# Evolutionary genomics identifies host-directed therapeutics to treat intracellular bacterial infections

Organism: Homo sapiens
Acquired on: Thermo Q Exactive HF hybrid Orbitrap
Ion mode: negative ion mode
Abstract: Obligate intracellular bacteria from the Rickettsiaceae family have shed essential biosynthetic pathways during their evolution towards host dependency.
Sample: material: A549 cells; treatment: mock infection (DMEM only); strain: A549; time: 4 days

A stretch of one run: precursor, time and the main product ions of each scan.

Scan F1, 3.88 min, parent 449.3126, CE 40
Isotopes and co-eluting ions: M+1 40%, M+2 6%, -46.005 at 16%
51.4319, 18; 78.1419, 19; 81.1460, 19; 93.5071, 19; 97.6657, 18; 97.8309, 23; 107.9112, 20; 108.4757, 19; 117.7011, 19; 301.7870, 100

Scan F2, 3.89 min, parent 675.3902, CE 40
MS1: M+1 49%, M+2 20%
61.9871, 100; 79.0338, 4; 159.8488, 4; 301.8025, 4; 551.1959, 5

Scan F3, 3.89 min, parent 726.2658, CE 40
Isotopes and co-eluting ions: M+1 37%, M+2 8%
68.9948, 15; 91.0886, 6; 112.9853, 11; 118.9914, 100; 162.9819, 35; 284.2591, 9; 301.7972, 13; 387.2371, 8

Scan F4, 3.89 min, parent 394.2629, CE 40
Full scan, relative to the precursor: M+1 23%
59.7200, 10; 61.9871, 100; 62.5463, 10; 65.4212, 9; 78.9476, 12; 79.4869, 10; 301.8052, 15

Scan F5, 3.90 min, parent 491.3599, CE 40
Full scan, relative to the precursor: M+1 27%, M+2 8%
53.9146, 80; 84.0935, 79; 96.0248, 86; 145.1370, 88; 160.1534, 100; 160.8612, 85; 272.7700, 90; 367.3587, 93

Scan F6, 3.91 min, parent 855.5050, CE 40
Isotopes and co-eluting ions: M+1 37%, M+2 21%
61.9871, 21; 78.9577, 75; 152.9952, 21; 202.7776, 14; 241.0116, 52; 253.2183, 60; 279.2338, 16; 301.7787, 17; 512.9545, 13; 569.9633, 15; 734.5220, 14; 855.5095, 100

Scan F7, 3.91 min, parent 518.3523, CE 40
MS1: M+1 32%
88.9473, 10; 121.9539, 66; 301.7898, 51; 367.3565, 48; 518.3515, 100

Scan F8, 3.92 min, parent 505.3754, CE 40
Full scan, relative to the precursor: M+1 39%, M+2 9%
59.0125, 100; 301.7984, 4; 395.6640, 3; 416.1718, 3; 445.3542, 8

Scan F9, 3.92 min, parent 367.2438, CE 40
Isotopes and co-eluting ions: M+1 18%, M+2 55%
60.8878, 46; 84.9089, 41; 301.7791, 100; 301.8115, 60

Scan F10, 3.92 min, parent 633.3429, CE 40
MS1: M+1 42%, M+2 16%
61.9870, 100; 301.7932, 17; 378.6876, 4; 415.1340, 4

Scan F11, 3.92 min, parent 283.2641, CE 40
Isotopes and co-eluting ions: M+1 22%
283.2641, 100; 283.3403, 1

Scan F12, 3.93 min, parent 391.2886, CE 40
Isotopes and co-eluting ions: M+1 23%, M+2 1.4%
59.0125, 100; 67.9704, 1; 301.7926, 6; 331.2684, 2

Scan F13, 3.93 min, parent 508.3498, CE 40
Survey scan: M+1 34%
59.0128, 30; 61.9870, 100; 121.0448, 16; 301.7653, 22; 301.8016, 63

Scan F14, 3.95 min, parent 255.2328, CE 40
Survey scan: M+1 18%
237.2212, 1; 255.2328, 100

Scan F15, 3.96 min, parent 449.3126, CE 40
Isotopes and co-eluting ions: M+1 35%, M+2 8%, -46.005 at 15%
117.0978, 56; 294.2943, 54; 301.7803, 100; 301.8128, 50; 309.7043, 46; 387.6955, 50

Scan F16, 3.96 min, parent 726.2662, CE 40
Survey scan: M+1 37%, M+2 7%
68.9947, 46; 112.9849, 23; 168.9883, 100; 212.9792, 24; 259.1640, 17; 272.8308, 17; 284.2603, 65; 301.7885, 39; 414.6872, 17

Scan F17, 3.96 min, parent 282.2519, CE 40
51.4353, 3; 54.2330, 3; 67.6389, 3; 108.5687, 3; 145.6432, 3; 282.2520, 100

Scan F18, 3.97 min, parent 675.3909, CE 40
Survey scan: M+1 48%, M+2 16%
61.9871, 100; 71.0562, 4; 86.0164, 4; 272.8128, 4; 301.7823, 6; 583.3956, 5

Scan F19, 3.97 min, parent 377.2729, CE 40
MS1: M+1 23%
50.0806, 59; 118.0614, 55; 217.0273, 61; 301.7766, 100; 301.8092, 87

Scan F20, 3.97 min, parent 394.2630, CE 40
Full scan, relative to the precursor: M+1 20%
61.9871, 100; 85.9173, 14; 90.0502, 13; 192.8223, 15; 221.0257, 14; 224.9384, 12; 253.1239, 15; 301.7762, 52; 387.3983, 14

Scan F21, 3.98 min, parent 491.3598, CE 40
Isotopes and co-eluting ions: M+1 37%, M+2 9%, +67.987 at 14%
84.0961, 64; 232.1668, 61; 301.7864, 100; 388.8672, 54; 456.0922, 59

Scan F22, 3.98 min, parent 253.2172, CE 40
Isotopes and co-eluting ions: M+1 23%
100.8810, 2; 253.2171, 100

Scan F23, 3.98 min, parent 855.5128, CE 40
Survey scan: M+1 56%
78.9578, 64; 96.9689, 11; 152.9952, 21; 183.8238, 9; 241.0117, 11; 253.2168, 16; 279.2335, 10; 283.2421, 21; 301.7784, 9; 317.2490, 100; 327.2325, 47; 541.9929, 9; 748.9111, 10; 855.5038, 82

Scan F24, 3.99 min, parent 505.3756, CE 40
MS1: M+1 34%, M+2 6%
59.0125, 100; 82.9636, 2; 212.9899, 2; 301.8012, 9; 368.3607, 3; 378.2905, 2; 445.3550, 9

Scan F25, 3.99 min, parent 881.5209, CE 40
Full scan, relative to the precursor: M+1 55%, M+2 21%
78.9580, 77; 96.9689, 18; 241.0128, 33; 279.2329, 53; 301.7964, 100; 395.4841, 20; 881.5287, 96

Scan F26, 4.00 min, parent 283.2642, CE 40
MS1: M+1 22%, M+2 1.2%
283.1906, 1; 283.2641, 100

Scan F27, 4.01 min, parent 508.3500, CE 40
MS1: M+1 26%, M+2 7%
59.0125, 22; 61.9871, 100; 78.1114, 16; 301.7822, 58; 339.7018, 16

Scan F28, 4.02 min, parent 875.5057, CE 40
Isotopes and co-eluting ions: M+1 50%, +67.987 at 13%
61.9872, 26; 72.0763, 17; 78.9580, 19; 255.2331, 100; 301.8107, 37; 327.2347, 53; 345.0024, 18; 547.0312, 17; 793.5002, 58

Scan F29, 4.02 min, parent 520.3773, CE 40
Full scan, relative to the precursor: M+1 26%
78.9579, 89; 80.8739, 8; 140.0109, 21; 196.0384, 27; 204.1191, 8; 242.2243, 8; 301.7930, 16; 323.3337, 11; 350.3562, 9; 375.0548, 9; 520.3777, 100

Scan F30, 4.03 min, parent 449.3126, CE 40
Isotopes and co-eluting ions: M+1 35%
67.4904, 39; 70.6141, 38; 79.5567, 45; 82.4473, 45; 133.7650, 42; 138.0661, 42; 301.7933, 100; 335.4525, 50

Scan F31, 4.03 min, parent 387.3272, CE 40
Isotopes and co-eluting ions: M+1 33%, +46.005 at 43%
59.0127, 10; 100.8932, 4; 216.8086, 3; 301.7904, 8; 387.3267, 100

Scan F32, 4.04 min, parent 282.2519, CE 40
84.9726, 3; 96.9588, 3; 103.9373, 3; 116.0796, 3; 151.0603, 3; 268.9306, 3; 282.2520, 100

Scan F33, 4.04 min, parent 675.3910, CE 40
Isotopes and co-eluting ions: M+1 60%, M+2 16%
61.9871, 100; 101.8793, 5; 301.8007, 37; 317.8206, 4; 343.6724, 5

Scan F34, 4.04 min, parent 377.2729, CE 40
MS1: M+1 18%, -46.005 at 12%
205.9225, 28; 238.2638, 25; 301.7997, 100; 315.2112, 26; 340.9618, 25

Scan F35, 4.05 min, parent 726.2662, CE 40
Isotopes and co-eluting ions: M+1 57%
53.9119, 14; 97.8952, 15; 161.9092, 15; 284.2603, 100; 284.7969, 15; 301.8083, 50; 390.3712, 15

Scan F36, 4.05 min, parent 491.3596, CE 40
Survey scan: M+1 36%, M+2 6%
61.1431, 74; 63.3894, 63; 75.5085, 65; 91.2815, 79; 116.2063, 78; 301.8010, 100; 383.1606, 70; 457.3798, 80

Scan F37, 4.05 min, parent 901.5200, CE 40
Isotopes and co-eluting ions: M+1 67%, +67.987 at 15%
78.9579, 18; 124.0137, 10; 215.9649, 10; 281.2485, 100; 301.7992, 14; 327.2328, 43; 404.2319, 11; 819.5217, 73

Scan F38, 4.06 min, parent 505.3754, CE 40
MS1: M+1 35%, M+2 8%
59.0126, 100; 110.8891, 2; 229.9421, 2; 301.7844, 9; 331.2663, 3; 444.1410, 2; 445.3523, 7

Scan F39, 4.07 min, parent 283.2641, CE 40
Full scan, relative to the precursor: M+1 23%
70.8142, 1; 283.2641, 100

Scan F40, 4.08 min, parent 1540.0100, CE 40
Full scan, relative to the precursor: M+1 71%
118.9861, 5; 144.3311, 5; 152.9948, 5; 219.9026, 5; 227.2015, 14; 253.2165, 23; 255.2337, 20; 281.2484, 100; 283.2444, 7; 327.2333, 26; 719.4874, 62; 819.5206, 98; 894.6224, 6; 909.8539, 5

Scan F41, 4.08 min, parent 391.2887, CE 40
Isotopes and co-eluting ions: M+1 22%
59.0125, 100; 162.1260, 1; 238.0006, 2; 301.7657, 4; 301.8097, 8; 321.3893, 2

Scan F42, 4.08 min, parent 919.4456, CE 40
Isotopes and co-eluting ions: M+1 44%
78.9581, 100; 152.9941, 23; 179.8912, 40; 196.8947, 55; 198.2336, 25; 301.7959, 62; 320.3858, 30; 434.3745, 29; 471.1430, 25; 901.4290, 39; 919.4446, 69

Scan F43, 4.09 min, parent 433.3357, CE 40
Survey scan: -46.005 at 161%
55.7527, 11; 59.0125, 100; 59.5031, 12; 75.2515, 11; 301.8053, 40; 319.4415, 14

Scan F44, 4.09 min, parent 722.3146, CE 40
202.7652, 25; 232.7628, 28; 250.7178, 28; 266.2764, 30; 301.8087, 39; 321.3159, 100; 342.1692, 35; 365.3074, 55; 383.3168, 84; 389.2183, 34

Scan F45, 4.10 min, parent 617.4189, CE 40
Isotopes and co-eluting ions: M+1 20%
61.9870, 26; 78.9578, 89; 122.9285, 18; 128.1297, 18; 138.0524, 17; 152.9947, 58; 184.9770, 17; 227.2008, 100; 253.2187, 53; 301.7958, 23; 347.8003, 17; 363.1965, 30; 499.9185, 20; 617.4214, 35

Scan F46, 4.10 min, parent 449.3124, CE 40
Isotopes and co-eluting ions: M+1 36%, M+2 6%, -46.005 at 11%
94.1196, 30; 266.7146, 37; 301.7708, 100; 301.8129, 64; 353.4097, 38; 411.9561, 38

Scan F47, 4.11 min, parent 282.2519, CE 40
53.8131, 3; 74.9412, 3; 92.1913, 2; 111.6134, 3; 163.1695, 3; 282.2520, 100

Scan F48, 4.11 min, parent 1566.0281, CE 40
152.9944, 5; 253.2171, 35; 262.4597, 3; 281.2487, 100; 283.2429, 4; 301.7965, 7; 327.2336, 16; 490.8766, 3; 635.9784, 4; 648.4110, 4; 721.0291, 3; 745.5038, 60; 819.5197, 92

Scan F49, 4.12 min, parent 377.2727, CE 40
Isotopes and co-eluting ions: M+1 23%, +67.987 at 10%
57.0820, 23; 75.1107, 24; 100.1357, 25; 101.8316, 21; 138.5602, 22; 196.6787, 24; 301.8032, 100

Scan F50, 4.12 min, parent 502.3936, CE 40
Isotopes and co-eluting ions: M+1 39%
79.9560, 19; 80.9638, 6; 106.9797, 6; 124.0061, 3; 155.1411, 3; 301.7857, 5; 358.7500, 4; 367.9865, 3; 393.3401, 3; 502.3940, 100

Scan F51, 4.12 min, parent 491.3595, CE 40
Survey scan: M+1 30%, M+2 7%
70.0329, 19; 89.8866, 21; 160.0222, 21; 188.9033, 22; 301.7895, 100; 427.0785, 21

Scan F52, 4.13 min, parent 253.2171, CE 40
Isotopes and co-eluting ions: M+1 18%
150.9072, 1; 253.2173, 100

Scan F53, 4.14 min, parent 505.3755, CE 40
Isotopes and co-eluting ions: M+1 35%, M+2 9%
59.0125, 100; 301.7600, 2; 301.7966, 9; 331.2682, 3; 445.3531, 9; 459.3298, 2

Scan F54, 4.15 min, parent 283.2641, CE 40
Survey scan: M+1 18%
70.8145, 1; 283.2642, 100

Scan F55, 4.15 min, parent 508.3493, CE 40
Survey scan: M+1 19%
59.0127, 36; 61.9870, 100; 115.1559, 21; 301.7709, 22; 301.8059, 24; 417.2019, 22; 434.7966, 18

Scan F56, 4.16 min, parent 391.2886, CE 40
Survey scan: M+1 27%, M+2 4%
53.0332, 2; 59.0125, 100; 211.2433, 2; 275.9339, 1; 301.8023, 5; 305.7058, 2; 321.1989, 2; 331.2673, 3

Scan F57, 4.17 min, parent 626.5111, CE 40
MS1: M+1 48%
61.9870, 100; 62.7402, 5; 77.6371, 5; 231.3176, 5; 231.7088, 6; 301.7953, 8; 363.0045, 5

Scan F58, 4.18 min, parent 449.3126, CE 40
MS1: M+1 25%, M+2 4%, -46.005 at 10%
127.1649, 26; 215.2214, 44; 301.7868, 100; 336.0822, 26

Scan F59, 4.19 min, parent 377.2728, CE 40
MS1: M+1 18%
52.0889, 20; 68.3926, 19; 227.4622, 22; 258.4415, 26; 288.6635, 25; 301.7765, 100

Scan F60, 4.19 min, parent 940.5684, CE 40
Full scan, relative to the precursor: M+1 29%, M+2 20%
79.9563, 6; 81.9455, 5; 96.9591, 65; 301.7869, 12; 361.7175, 7; 480.1458, 7; 940.5649, 100
